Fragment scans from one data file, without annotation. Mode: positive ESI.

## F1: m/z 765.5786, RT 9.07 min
(102.1278 1000)
(103.1310 154)
(154.2000 17)
(164.0080 149)
(309.0626 21)
(625.5138 122)

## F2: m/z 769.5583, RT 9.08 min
(98.9318 98)
(151.0300 82)
(184.0732 680)
(194.1477 86)
(341.3062 211)
(349.1956 86)
(497.2269 85)
(628.5394 1000)

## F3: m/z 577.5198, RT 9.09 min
(71.0857 158)
(72.0839 93)
(81.0701 108)
(83.0852 114)
(105.0460 124)
(109.0465 104)
(133.0280 113)
(136.1067 112)
(158.9858 125)
(272.1263 132)
(293.9781 115)
(324.1202 116)
(499.2542 129)
(544.4685 127)
(577.5242 1000)

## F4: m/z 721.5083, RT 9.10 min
(59.0607 294)
(184.0735 1000)
(185.0770 116)

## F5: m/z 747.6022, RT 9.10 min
(58.0322 10)
(86.0966 20)
(184.0735 1000)
(185.0771 186)
(186.0779 132)
(197.8740 14)
(268.3196 13)
(358.0153 13)
(606.5430 105)
(747.5974 62)

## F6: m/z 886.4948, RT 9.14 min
(116.9522 62)
(134.1683 72)
(165.8189 60)
(194.1616 70)
(209.1431 73)
(384.0132 69)
(788.5214 1000)

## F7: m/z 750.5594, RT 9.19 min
(88.1122 1000)
(184.0731 63)
(185.0769 22)
(186.0779 24)

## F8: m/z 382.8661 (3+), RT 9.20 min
(131.1255 12)
(133.3220 10)
(142.9484 62)
(156.1828 14)
(157.7846 10)
(164.9301 751)
(177.0346 12)
(197.8612 15)
(244.8962 47)
(262.9073 199)
(266.8783 475)
(271.8886 11)
(284.8889 1000)
(327.0779 21)
(346.8449 24)
(364.8563 65)
(382.8657 17)
(700.6844 16)
(787.6502 14)

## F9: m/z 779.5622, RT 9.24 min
(102.9521 24)
(116.1434 274)
(117.1468 31)
(125.9099 24)
(255.1722 25)
(277.1198 24)
(459.3388 26)
(497.3087 91)
(523.3207 35)
(582.2168 27)
(673.4878 29)
(779.5664 1000)

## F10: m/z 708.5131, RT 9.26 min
(64.9639 81)
(76.0343 91)
(88.1122 365)
(236.1779 95)
(240.7804 99)
(449.1507 111)
(484.2613 113)
(486.2315 103)
(495.2637 205)
(551.3298 1000)
(592.4565 115)
(607.3927 996)
(615.5010 119)
(663.4520 598)

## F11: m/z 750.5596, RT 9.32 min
(88.1122 1000)
(164.0083 16)
(184.0743 70)
(185.0763 12)
(186.0787 12)
(661.9396 10)
(707.4877 15)

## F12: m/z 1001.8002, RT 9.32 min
(358.9928 76)
(694.2302 70)
(836.9612 71)
(1001.8037 1000)

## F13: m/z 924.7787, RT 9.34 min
(69.0700 448)
(145.1291 428)
(169.9212 398)
(223.1542 600)
(243.8280 442)
(279.2683 767)
(339.2884 954)
(397.7073 483)
(561.5229 506)
(585.3665 534)
(586.4933 1000)
(586.7402 498)
(735.5767 507)

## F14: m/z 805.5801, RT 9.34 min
(192.0225 86)
(281.7215 94)
(470.4212 113)
(805.5783 1000)

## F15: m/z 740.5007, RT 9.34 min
(179.9826 1000)
(363.2894 258)
(377.3059 385)
(485.4124 249)
(520.9632 222)
(523.8878 204)
(623.1732 188)
(740.4931 827)

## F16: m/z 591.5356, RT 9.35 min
(57.0704 149)
(81.0700 159)
(83.0853 142)
(95.0857 173)
(97.1016 163)
(109.9593 116)
(330.9037 126)
(532.2037 134)
(559.4166 122)
(591.5316 1000)

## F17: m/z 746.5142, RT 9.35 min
(86.0966 18)
(184.0736 1000)

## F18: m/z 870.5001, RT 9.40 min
(184.0745 56)
(242.7593 50)
(560.6816 62)
(599.9151 61)
(772.3933 83)
(772.5217 1000)

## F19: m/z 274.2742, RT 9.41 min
(79.0186 6)
(274.2741 1000)

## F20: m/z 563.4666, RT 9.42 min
(85.9684 26)
(128.9399 33)
(147.8857 24)
(197.8922 26)
(271.0909 25)
(372.9090 27)
(563.4658 1000)

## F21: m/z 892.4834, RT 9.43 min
(72.8783 55)
(87.9423 62)
(98.0069 66)
(98.0137 64)
(100.0209 59)
(394.1221 55)
(434.6697 58)
(772.5267 1000)
(849.1357 78)

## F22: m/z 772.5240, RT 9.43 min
(86.0965 15)
(184.0735 1000)
(631.5566 13)

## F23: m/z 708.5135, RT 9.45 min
(51.9257 166)
(107.9682 182)
(407.7632 199)
(434.6793 209)
(495.2617 358)
(551.3273 909)
(607.3865 1000)
(663.4583 826)

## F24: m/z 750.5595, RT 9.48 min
(88.0763 10)
(88.1121 1000)
(120.9660 14)
(164.0084 84)
(184.0738 14)
(345.0077 14)
(609.5281 15)
(707.4914 59)

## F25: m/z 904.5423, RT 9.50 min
(76.0158 109)
(86.0969 131)
(146.9822 458)
(359.0088 127)
(424.0748 153)
(601.5121 448)
(725.5044 422)
(784.5858 1000)

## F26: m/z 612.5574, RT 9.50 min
(52.6292 111)
(54.4901 133)
(59.9782 124)
(61.6057 132)
(91.3743 1000)
(100.3658 147)
(178.3900 143)
(443.4735 178)
(463.1664 163)

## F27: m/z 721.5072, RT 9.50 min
(59.0608 1000)
(77.8918 50)
(84.9239 58)
(131.8919 58)
(184.0730 725)
(186.8654 51)
(224.2256 48)
(273.2542 50)
(510.3442 58)
(523.5258 48)
(523.8311 49)
(528.0773 51)
(615.9843 73)
(685.8030 55)

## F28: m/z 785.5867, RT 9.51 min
(86.0966 27)
(146.9820 20)
(184.0735 1000)
(602.5174 17)

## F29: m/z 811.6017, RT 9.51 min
(86.0965 46)
(146.9819 138)
(184.0735 1000)
(297.3667 12)
(301.1815 10)
(396.9958 10)
(606.5518 39)
(627.5240 13)
(628.5371 95)
(752.5273 54)
(811.6022 52)

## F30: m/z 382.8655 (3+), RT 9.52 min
(135.9158 13)
(142.9483 76)
(159.1108 13)
(164.9301 663)
(244.8967 58)
(262.9060 158)
(266.8784 383)
(284.8889 1000)
(346.8444 18)
(364.8559 78)
(502.9958 13)
(512.6461 14)
(593.3488 15)
(897.5239 15)

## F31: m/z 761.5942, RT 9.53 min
(86.0964 21)
(184.0735 1000)
(185.0770 68)
(186.0781 16)

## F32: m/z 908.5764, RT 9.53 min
(86.0968 132)
(146.9825 494)
(175.8304 120)
(225.1649 131)
(235.2908 147)
(377.8924 116)
(627.5331 613)
(751.5314 458)
(810.6031 1000)

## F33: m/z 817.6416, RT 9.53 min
(59.0493 15)
(78.9676 17)
(86.0966 22)
(122.9037 18)
(159.0586 15)
(184.0735 1000)
(185.0770 309)
(186.0780 193)
(342.4126 18)
(588.3605 20)
(633.5827 141)
(693.3466 19)
(694.5407 20)
(730.0775 19)
(817.6431 26)

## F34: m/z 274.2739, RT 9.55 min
(68.8937 8)
(91.3668 40)
(97.1085 7)
(274.2741 1000)

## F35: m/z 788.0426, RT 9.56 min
(86.0965 18)
(184.0734 1000)

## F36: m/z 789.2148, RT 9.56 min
(86.0965 21)
(184.0735 1000)
(185.0769 56)

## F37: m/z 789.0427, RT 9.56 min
(86.0964 22)
(184.0734 1000)
(185.0769 29)

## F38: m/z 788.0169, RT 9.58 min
(86.0965 21)
(184.0735 1000)

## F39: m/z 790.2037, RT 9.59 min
(86.0965 23)
(184.0735 1000)
(185.0770 160)
(186.0779 25)

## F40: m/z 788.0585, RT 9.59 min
(86.0964 21)
(184.0733 1000)

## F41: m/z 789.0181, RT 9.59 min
(86.0964 18)
(184.0734 1000)
(185.0768 31)

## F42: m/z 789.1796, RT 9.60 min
(86.0965 22)
(184.0735 1000)
(185.0769 34)

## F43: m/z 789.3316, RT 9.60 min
(86.0965 22)
(184.0734 1000)
(185.0769 65)

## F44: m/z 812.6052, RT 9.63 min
(86.0965 28)
(146.9819 13)
(184.0735 1000)
(185.0770 101)
(629.5370 10)
(753.5289 14)

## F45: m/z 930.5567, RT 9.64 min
(86.0964 78)
(87.0495 39)
(102.9141 44)
(146.9821 343)
(442.5372 45)
(562.0868 48)
(582.6031 50)
(583.4160 47)
(605.5472 81)
(627.5319 544)
(751.5221 545)
(810.5980 1000)

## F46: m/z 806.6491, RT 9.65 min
(57.8937 47)
(59.9015 45)
(72.8797 47)
(74.0935 54)
(132.1217 62)
(196.2464 62)
(262.2531 1000)
(264.2704 76)
(303.2589 60)
(617.5003 69)
(626.5894 436)

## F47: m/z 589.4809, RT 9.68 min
(55.2918 69)
(62.1996 78)
(64.3906 71)
(91.3659 175)
(102.1754 78)
(103.5498 73)
(109.3321 75)
(115.0892 71)
(197.7308 88)
(221.2688 93)
(589.4731 1000)

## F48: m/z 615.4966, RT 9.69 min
(59.9417 34)
(78.0042 40)
(96.9306 44)
(121.0995 48)
(170.8001 49)
(507.6627 45)
(512.0056 44)
(615.4970 1000)

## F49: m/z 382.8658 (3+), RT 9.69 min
(142.9479 94)
(164.9301 595)
(244.8962 46)
(262.9071 185)
(266.8785 446)
(284.8890 1000)
(346.8441 40)
(364.8560 45)
(382.8647 15)
(1002.9781 11)

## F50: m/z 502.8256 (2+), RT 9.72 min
(88.1121 327)
(93.2300 26)
(96.4789 22)
(164.9304 224)
(177.8418 26)
(192.2857 26)
(266.8772 189)
(277.6410 25)
(284.8888 540)
(302.3468 26)
(306.8701 108)
(368.8268 212)
(386.8369 1000)
(404.8474 657)

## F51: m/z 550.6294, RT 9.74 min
(264.2682 9)
(265.2731 25)
(266.2766 8)
(531.2729 5)
(550.6289 1000)

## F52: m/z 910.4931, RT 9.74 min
(65.0235 39)
(65.0270 37)
(76.0952 35)
(130.9146 44)
(142.9014 37)
(540.6100 43)
(547.8571 47)
(704.9272 51)
(790.5345 1000)
(910.4825 55)

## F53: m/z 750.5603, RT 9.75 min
(88.1122 1000)
(137.1825 13)
(184.0736 114)
(210.2480 15)
(224.1104 14)
(246.1538 16)
(609.5572 56)
(720.8488 15)

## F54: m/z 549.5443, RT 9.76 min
(114.0806 86)
(209.0933 81)
(264.2685 927)
(265.2723 1000)
(272.7968 100)
(282.2818 115)
(283.2818 160)
(481.2979 126)

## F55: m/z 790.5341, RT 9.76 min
(86.0966 28)
(184.0735 1000)
(185.0771 213)
(186.0778 67)
(790.5247 125)

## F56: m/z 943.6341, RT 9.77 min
(172.9907 86)
(260.7540 90)
(371.7022 93)
(470.3379 91)
(534.2253 112)
(659.3597 103)
(687.5389 113)
(943.6331 1000)

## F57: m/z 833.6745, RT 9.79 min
(63.0862 82)
(75.8847 75)
(88.1119 271)
(590.6373 77)
(605.5518 1000)

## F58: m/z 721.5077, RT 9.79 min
(59.0608 1000)
(148.8899 83)
(184.0734 561)
(275.8764 88)
(392.6697 95)
(600.5565 94)

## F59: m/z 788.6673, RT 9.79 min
(86.0965 21)
(184.0734 1000)
(185.0769 14)

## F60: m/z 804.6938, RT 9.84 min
(59.0605 15)
(65.0253 13)
(83.0378 15)
(88.0762 19)
(88.1122 1000)
(104.8576 16)
(184.0735 828)
(185.0768 198)
(186.0786 68)
(264.8839 16)
(276.0287 16)
(469.7556 18)
(533.7990 18)
(605.5446 19)

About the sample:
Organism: Homo sapiens
MS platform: Thermo Q Exactive Orbitrap
This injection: strain: 22Rv1; extract: butanol-methanol 1:1; material: prostate cancer cells; genotype: THEM6 knockout 1 (CRISPR); condition: 22rv1_T6_KO1; chromatography: Reversed phase; Acquity CSH C18 (100 x 2.1mm, 1.7um)
Project: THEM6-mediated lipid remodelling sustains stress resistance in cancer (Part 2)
